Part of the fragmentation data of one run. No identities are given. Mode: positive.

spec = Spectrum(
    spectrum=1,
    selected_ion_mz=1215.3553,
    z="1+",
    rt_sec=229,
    ms2=[(162.0550,100),(177.0548,76),(190.0499,38),(109.0285,25),(146.0600,23),(207.0654,22),(208.0645,21),(145.0286,19),(163.0605,15),(178.0603,14),(127.0403,13),(174.0572,12),(334.0978,10),(316.0870,10)]
)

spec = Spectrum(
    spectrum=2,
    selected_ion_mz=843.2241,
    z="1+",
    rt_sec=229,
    ms2=[(843.2330,100),(597.1581,51),(177.0550,46),(343.0786,40),(598.1685,16),(145.0299,14),(162.0567,9),(199.0380,8),(664.6335,6),(127.0403,6),(178.0603,6),(280.2673,6),(403.1083,6),(207.0675,5)]
)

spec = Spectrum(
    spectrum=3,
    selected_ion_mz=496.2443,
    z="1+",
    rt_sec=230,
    ms2=[(496.2416,100),(331.0821,24),(478.2379,4),(140.0695,4),(147.0457,4),(118.9752,3),(315.1701,3),(177.0549,3),(112.1125,3),(280.2608,3),(130.0665,3),(241.1311,3)]
)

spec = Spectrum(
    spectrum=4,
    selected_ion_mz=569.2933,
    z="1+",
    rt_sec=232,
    ms2=[(569.2939,100),(140.0701,14),(184.0749,4),(457.2143,4),(471.2265,3),(104.1080,2),(86.0973,2),(177.0570,2),(140.8862,2),(360.7788,2),(156.0832,2),(98.1255,2)]
)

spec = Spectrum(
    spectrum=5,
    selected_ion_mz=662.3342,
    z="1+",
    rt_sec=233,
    ms2=[(515.2795,100),(366.2088,32),(516.2832,30),(348.2013,27),(483.2598,23),(173.1198,22),(398.2437,21),(233.0623,20),(193.0668,20),(322.1120,16),(177.0574,15),(176.0396,13),(109.1019,13),(367.2164,12)]
)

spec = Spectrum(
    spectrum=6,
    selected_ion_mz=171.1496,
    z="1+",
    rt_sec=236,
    ms2=[(150.0166,100),(171.1521,83),(89.0721,54),(122.0210,49),(88.9538,25),(148.9794,22),(132.0056,19),(83.0867,8),(99.0046,8),(130.9684,7),(149.9429,6),(106.9647,6),(125.9632,4),(90.9045,3)]
)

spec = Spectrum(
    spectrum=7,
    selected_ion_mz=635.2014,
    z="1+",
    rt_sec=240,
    ms2=[(635.2006,100),(177.0548,18),(145.0300,6),(207.0682,3),(127.0399,3),(89.0608,3),(243.0197,2),(619.1776,2),(175.0401,2),(435.4990,2),(229.9201,2),(337.2809,2),(133.1580,2)]
)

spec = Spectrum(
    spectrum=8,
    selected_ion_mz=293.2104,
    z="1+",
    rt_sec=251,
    ms2=[(151.1117,100),(275.2007,78),(91.0541,43),(81.0700,35),(95.0857,33),(277.2200,31),(119.0869,26),(93.0708,25),(107.0864,24),(147.1186,23),(99.0813,22),(109.1022,21),(133.1026,21),(177.1300,21)]
)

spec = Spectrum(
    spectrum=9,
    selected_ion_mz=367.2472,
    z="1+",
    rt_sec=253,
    ms2=[(367.2450,100),(81.0705,6),(90.9774,6),(275.2042,3),(79.0547,3),(121.1023,3),(278.2513,3),(123.0810,3),(131.0859,3),(244.8179,3),(202.7683,3),(107.0860,3),(81.0341,2)]
)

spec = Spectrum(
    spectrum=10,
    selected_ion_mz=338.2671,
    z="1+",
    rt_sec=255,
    ms2=[(338.2666,100),(232.9316,10),(177.0569,9),(145.0293,3),(250.9409,2),(82.9454,2),(284.1829,2),(153.8818,2),(214.9197,1)]
)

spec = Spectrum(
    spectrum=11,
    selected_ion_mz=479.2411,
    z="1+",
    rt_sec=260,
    ms2=[(293.2166,100),(367.2475,38),(294.2200,24),(349.2418,17),(113.0012,15),(99.0819,11),(368.2544,8),(81.0709,6),(206.1058,6),(275.2036,6),(95.0868,5),(189.1152,5),(107.0866,5),(121.1028,4)]
)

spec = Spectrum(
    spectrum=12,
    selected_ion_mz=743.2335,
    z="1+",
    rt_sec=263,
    ms2=[(147.0441,100),(167.0702,36),(181.0499,33),(387.1461,24),(415.1411,18),(233.0840,14),(119.0505,12),(601.5245,10),(148.0494,9),(201.0563,9),(388.1521,5),(603.5422,5),(81.0705,5),(261.0786,4)]
)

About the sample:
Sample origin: Zea mays
MS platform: Q-Exactive
Preparation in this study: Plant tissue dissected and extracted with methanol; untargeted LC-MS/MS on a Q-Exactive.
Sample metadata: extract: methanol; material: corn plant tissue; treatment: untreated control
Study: Corn-Bacillus Interaction V
